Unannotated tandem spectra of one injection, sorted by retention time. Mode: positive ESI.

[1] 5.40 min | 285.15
m/z (Th) & RelativeIntensity \\
90.9945 & 33 \\
93.0102 & 851 \\
99.0804 & 50 \\
101.0961 & 22 \\
111.0207 & 49 \\
115.0754 & 86 \\
117.0910 & 999 \\
149.0364 & 23 \\
151.0521 & 318 \\
169.0627 & 53 \\
175.1329 & 143 \\
209.0940 & 42 \\

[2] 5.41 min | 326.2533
m/z (Th) & RelativeIntensity \\
99.0804 & 43 \\
101.0961 & 29 \\
115.0754 & 89 \\
117.0910 & 999 \\
175.1329 & 340 \\
193.1435 & 70 \\
233.1747 & 46 \\
309.2266 & 327 \\

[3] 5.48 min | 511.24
m/z (Th) & RelativeIntensity \\
84.0810 & 28 \\
102.0914 & 150 \\
139.0062 & 26 \\
203.0590 & 26 \\
233.1222 & 23 \\
243.0896 & 35 \\
261.1001 & 30 \\
291.1107 & 21 \\
331.1425 & 25 \\
349.1535 & 73 \\
389.1849 & 25 \\
407.1954 & 87 \\
413.2797 & 75 \\
431.2906 & 999 \\
463.2215 & 37 \\
465.2374 & 802 \\
511.2438 & 51 \\

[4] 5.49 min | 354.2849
m/z (Th) & RelativeIntensity \\
99.0804 & 48 \\
101.0961 & 36 \\
115.0754 & 87 \\
117.0910 & 999 \\
157.1223 & 20 \\
175.1330 & 413 \\
193.1435 & 48 \\
233.1748 & 92 \\
309.2266 & 500 \\

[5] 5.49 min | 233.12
m/z (Th) & RelativeIntensity \\
107.0493 & 6 \\
112.9910 & 9 \\
115.0754 & 10 \\
117.0910 & 29 \\
131.0016 & 7 \\
131.0543 & 10 \\
138.0621 & 8 \\
151.0697 & 16 \\
154.0570 & 7 \\
158.0775 & 6 \\
160.0752 & 14 \\
166.0752 & 10 \\
174.0727 & 22 \\
175.0805 & 36 \\
189.0433 & 6 \\
191.0591 & 7 \\
195.0960 & 21 \\
203.0596 & 16 \\
203.0933 & 19 \\
204.1014 & 103 \\
217.0754 & 9 \\
224.1171 & 19 \\
233.1223 & 999 \\

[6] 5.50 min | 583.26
m/z (Th) & RelativeIntensity \\
79.0544 & 35 \\
81.0700 & 220 \\
83.0493 & 999 \\
85.0286 & 40 \\
85.0649 & 67 \\
87.0441 & 149 \\
99.0440 & 75 \\
101.0597 & 113 \\
109.0649 & 76 \\
111.0805 & 22 \\
127.0754 & 420 \\
129.0910 & 110 \\
141.0910 & 278 \\
156.9722 & 74 \\
159.1015 & 48 \\
173.0959 & 20 \\
174.9828 & 44 \\
215.0142 & 22 \\
217.1436 & 27 \\
224.9980 & 24 \\
227.0139 & 37 \\
243.0088 & 45 \\
283.0398 & 52 \\
285.0560 & 35 \\
447.3470 & 69 \\

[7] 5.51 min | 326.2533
m/z (Th) & RelativeIntensity \\
99.0804 & 42 \\
101.0961 & 28 \\
115.0754 & 95 \\
117.0910 & 999 \\
175.1329 & 330 \\
193.1436 & 38 \\
233.1748 & 60 \\
309.2266 & 316 \\

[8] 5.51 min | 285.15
m/z (Th) & RelativeIntensity \\
90.9945 & 41 \\
93.0102 & 999 \\
99.0805 & 34 \\
101.0959 & 20 \\
109.0053 & 22 \\
115.0754 & 43 \\
117.0910 & 516 \\
151.0522 & 534 \\
169.0627 & 20 \\
175.1329 & 38 \\
209.0940 & 79 \\
285.1458 & 80 \\

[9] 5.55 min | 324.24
m/z (Th) & RelativeIntensity \\
75.0443 & 250 \\
87.0805 & 20 \\
97.0648 & 196 \\
99.0804 & 52 \\
101.0961 & 22 \\
113.0597 & 33 \\
115.0754 & 999 \\
117.0910 & 423 \\
133.0859 & 270 \\
157.1225 & 20 \\
173.1173 & 98 \\
175.1329 & 95 \\
191.1278 & 101 \\
249.1696 & 33 \\
307.2110 & 818 \\

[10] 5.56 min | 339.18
m/z (Th) & RelativeIntensity \\
75.0265 & 50 \\
91.0212 & 90 \\
97.0648 & 21 \\
103.0212 & 32 \\
113.0596 & 21 \\
115.0754 & 36 \\
117.0910 & 195 \\
129.0370 & 36 \\
145.0319 & 96 \\
147.0475 & 999 \\
165.0580 & 30 \\
175.1330 & 32 \\
205.0895 & 197 \\
263.1307 & 25 \\
321.1723 & 26 \\
339.1840 & 34 \\

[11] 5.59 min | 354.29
m/z (Th) & RelativeIntensity \\
99.0804 & 55 \\
101.0597 & 27 \\
101.0962 & 34 \\
103.0391 & 23 \\
115.0754 & 130 \\
117.0910 & 999 \\
175.1330 & 375 \\
193.1433 & 24 \\
233.1748 & 124 \\
251.1852 & 24 \\
309.2265 & 576 \\

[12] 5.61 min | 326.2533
m/z (Th) & RelativeIntensity \\
99.0805 & 59 \\
101.0961 & 36 \\
115.0754 & 122 \\
117.0910 & 999 \\
173.0831 & 23 \\
175.1329 & 334 \\
233.1748 & 101 \\
251.1853 & 22 \\
309.2263 & 424 \\

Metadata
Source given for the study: environmental samples
MS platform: Q Exactive
Preparation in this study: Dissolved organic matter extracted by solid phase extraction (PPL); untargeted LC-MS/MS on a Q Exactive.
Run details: extract: solid phase extraction PPL; material: coral reef dissolved organic matter (PPL extract); setting: coral reef incubation experiment
Project: Coral reef DOM - REACTOME Hawaii 2017
